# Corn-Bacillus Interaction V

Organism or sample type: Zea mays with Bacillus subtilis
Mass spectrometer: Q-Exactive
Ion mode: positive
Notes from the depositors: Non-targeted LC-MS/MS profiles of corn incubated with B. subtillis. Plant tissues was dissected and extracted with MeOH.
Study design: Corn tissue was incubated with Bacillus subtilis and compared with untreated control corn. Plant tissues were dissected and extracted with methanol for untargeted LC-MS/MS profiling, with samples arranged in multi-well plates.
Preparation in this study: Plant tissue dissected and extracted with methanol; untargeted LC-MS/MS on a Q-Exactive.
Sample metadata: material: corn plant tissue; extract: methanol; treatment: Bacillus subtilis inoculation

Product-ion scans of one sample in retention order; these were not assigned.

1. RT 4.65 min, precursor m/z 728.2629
119.050 8; 147.044 100;
148.048 15; 167.071 16;
245.081 67; 246.084 18;
367.124 8; 368.123 8;
383.149 36; 399.145 13

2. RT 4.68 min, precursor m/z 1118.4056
119.049 13; 147.044 100;
167.070 12; 245.081 83;
246.084 12; 339.123 8;
367.119 10; 381.134 9;
399.145 18; 563.192 9

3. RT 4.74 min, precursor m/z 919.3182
91.055 6; 119.049 15;
147.044 100; 148.047 9;
167.073 14; 207.069 11;
245.085 10; 381.140 6;
573.211 23; 574.215 9

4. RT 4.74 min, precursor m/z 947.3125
105.070 21; 133.065 38;
147.044 41; 161.060 100;
191.073 11; 193.086 23;
205.050 13; 207.065 24;
783.262 34; 784.266 16

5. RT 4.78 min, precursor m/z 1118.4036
119.051 11; 147.044 100;
167.073 12; 245.081 80;
246.088 11; 339.125 5;
367.124 12; 399.146 19;
417.163 8; 563.202 9

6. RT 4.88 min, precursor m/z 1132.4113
119.049 9; 147.044 100;
148.047 10; 167.070 13;
245.081 77; 246.084 11;
367.117 10; 399.145 19;
417.162 7; 563.191 13

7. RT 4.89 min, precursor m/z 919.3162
119.049 15; 147.044 100;
148.049 12; 167.072 12;
191.073 11; 207.068 4;
313.110 7; 321.117 10;
381.141 8; 399.149 4

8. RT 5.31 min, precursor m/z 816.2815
91.054 57; 184.073 35;
215.034 10; 291.064 27;
292.068 6; 309.075 100;
310.079 22; 321.076 9;
399.123 15; 400.126 5

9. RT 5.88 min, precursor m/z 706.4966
383.141 38; 439.203 65;
440.207 16; 495.266 100;
496.269 31; 551.328 46;
552.332 16; 607.391 48;
608.395 19; 663.454 32

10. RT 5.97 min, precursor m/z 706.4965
383.141 28; 439.203 56;
495.266 100; 496.270 27;
551.329 58; 552.332 19;
607.392 56; 608.395 19;
663.454 41; 664.458 14

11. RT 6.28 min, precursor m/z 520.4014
145.029 31; 177.055 96;
178.058 25; 190.126 14;
191.107 31; 232.133 23;
250.144 100; 251.147 15;
278.138 29; 520.401 57

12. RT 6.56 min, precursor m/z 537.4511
95.087 4; 262.256 2;
281.295 17; 282.250 3;
282.284 65; 283.287 16;
299.306 12; 469.368 1;
537.450 100

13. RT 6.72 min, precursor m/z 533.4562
97.101 1; 105.002 9;
106.005 1; 106.996 3;
133.964 1; 287.689 1;
405.100 1; 447.348 2;
533.454 100

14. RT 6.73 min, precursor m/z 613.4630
271.169 59; 327.231 43;
389.210 40; 445.326 60;
473.314 40; 501.336 100;
502.339 44; 557.399 84;
558.402 48; 613.461 62

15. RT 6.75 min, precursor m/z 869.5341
81.071 4; 91.040 3;
95.086 5; 97.029 4;
521.308 33; 522.313 10;
764.565 14; 801.549 100;
802.553 58; 803.554 10

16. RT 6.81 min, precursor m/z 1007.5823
89.060 4; 117.092 4;
405.145 9; 521.317 8;
659.361 13; 683.360 20;
684.374 8; 939.601 100;
940.604 71; 941.606 20

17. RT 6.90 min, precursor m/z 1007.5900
97.030 6; 405.146 9;
497.318 6; 521.318 8;
659.360 21; 683.360 28;
684.366 13; 939.601 100;
940.605 73; 941.604 17
